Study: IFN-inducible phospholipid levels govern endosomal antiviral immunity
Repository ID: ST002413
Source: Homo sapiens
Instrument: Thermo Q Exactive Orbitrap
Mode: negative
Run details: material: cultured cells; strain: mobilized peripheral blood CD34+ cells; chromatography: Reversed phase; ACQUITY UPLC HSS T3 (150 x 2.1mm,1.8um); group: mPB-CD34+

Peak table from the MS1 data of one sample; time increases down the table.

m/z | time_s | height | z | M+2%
354.853 | 114 | 4.6e3 | - | -
195.103 | 114 | 4.6e3 | - | -
150.067 | 114 | 4.1e4 | - | -
189.078 | 114 | 9.7e3 | - | -
255.248 | 114 | 5.2e3 | - | -
212.130 | 114 | 4.5e3 | - | -
239.068 | 114 | 4.4e3 | - | -
243.136 | 115 | 5.0e3 | - | -
213.125 | 115 | 4.8e3 | - | -
228.125 | 115 | 4.3e3 | - | -
424.900 | 115 | 4.2e3 | - | -
195.139 | 115 | 4.1e3 | - | -
384.968 | 115 | 4.1e3 | - | -
183.067 | 115 | 4.0e3 | - | -
354.063 | 115 | 3.9e3 | - | -
226.145 | 115 | 3.9e3 | - | -
269.152 | 115 | 1.2e4 | - | -
356.848 | 115 | 4.4e3 | - | -
181.947 | 116 | 6.1e3 | - | -
459.920 | 116 | 5.9e3 | - | -
264.136 | 116 | 4.9e3 | - | -
309.281 | 116 | 4.3e3 | - | -
271.193 | 116 | 4.2e3 | - | -
385.966 | 116 | 4.2e3 | - | -
370.924 | 116 | 3.9e3 | - | -
179.860 | 116 | 1.2e4 | - | -
182.861 | 116 | 1.2e4 | - | -
168.920 | 116 | 5.6e3 | - | -
202.109 | 117 | 4.0e3 | - | -
201.078 | 117 | 3.9e3 | - | -
281.897 | 117 | 5.2e3 | - | -
1281.002 | 118 | 6.2e3 | - | -
255.248 | 118 | 5.4e3 | - | -
158.090 | 118 | 5.1e3 | - | -
1265.984 | 118 | 4.2e3 | - | -
186.122 | 118 | 4.1e3 | - | -
237.187 | 118 | 4.0e3 | - | -
214.906 | 119 | 8.1e3 | - | -
246.126 | 119 | 4.5e3 | - | -
157.901 | 119 | 3.8e3 | - | -
182.857 | 119 | 1.0e4 | - | -
180.856 | 119 | 6.7e3 | - | -
353.872 | 119 | 4.6e3 | - | -
237.150 | 119 | 4.6e3 | - | -
256.121 | 119 | 3.9e3 | - | -
241.073 | 119 | 3.8e3 | - | -
182.093 | 120 | 9.5e3 | - | -
1380.995 | 120 | 7.5e3 | - | -
280.899 | 120 | 4.3e3 | - | -
195.139 | 120 | 4.3e3 | - | -
175.088 | 120 | 4.3e3 | - | -
175.962 | 120 | 4.0e3 | - | -
251.203 | 121 | 5.2e3 | - | -
171.077 | 121 | 5.0e3 | - | -
205.099 | 121 | 4.5e3 | - | -
197.082 | 121 | 4.3e3 | - | -
216.115 | 121 | 3.8e3 | - | -
199.893 | 121 | 5.8e3 | - | -
293.250 | 121 | 4.5e3 | - | -
165.078 | 121 | 3.9e3 | - | -
320.999 | 122 | 1.1e4 | - | -
210.932 | 122 | 6.2e3 | - | -
211.063 | 122 | 4.3e3 | - | -
369.161 | 122 | 4.0e3 | - | -
211.098 | 122 | 3.9e3 | - | -
187.010 | 122 | 3.8e4 | - | -
216.990 | 122 | 1.1e4 | - | -
236.996 | 122 | 8.9e3 | - | -
174.934 | 122 | 7.4e3 | - | -
186.078 | 122 | 5.0e3 | - | -
183.067 | 122 | 4.2e3 | - | -
195.078 | 122 | 4.1e3 | - | -
239.141 | 122 | 4.1e3 | - | -
212.130 | 122 | 4.0e3 | - | -
152.082 | 123 | 7.2e3 | - | -
152.886 | 123 | 4.1e3 | - | -
202.030 | 123 | 3.9e3 | - | -
151.087 | 124 | 2.3e4 | - | -
167.107 | 124 | 5.1e3 | - | -
206.981 | 124 | 4.8e3 | - | -
399.981 | 124 | 4.7e3 | - | -
211.109 | 124 | 1.8e4 | - | -
208.950 | 124 | 1.3e4 | - | -
230.140 | 124 | 1.2e4 | - | -
244.121 | 124 | 5.7e3 | - | -
238.120 | 124 | 5.5e3 | - | -
308.163 | 124 | 4.8e3 | - | -
296.163 | 124 | 4.6e3 | - | -
198.078 | 124 | 4.0e3 | - | -
153.103 | 125 | 3.3e4 | - | -
190.099 | 125 | 2.2e4 | - | -
207.114 | 125 | 9.3e3 | - | -
196.109 | 125 | 7.4e3 | - | -
157.061 | 125 | 6.4e3 | - | -
255.247 | 125 | 5.3e3 | - | -
243.197 | 125 | 4.6e3 | - | -
165.086 | 125 | 4.4e3 | - | -
177.067 | 125 | 4.2e3 | - | -
205.160 | 125 | 3.9e3 | - | -
280.899 | 125 | 3.7e3 | - | -
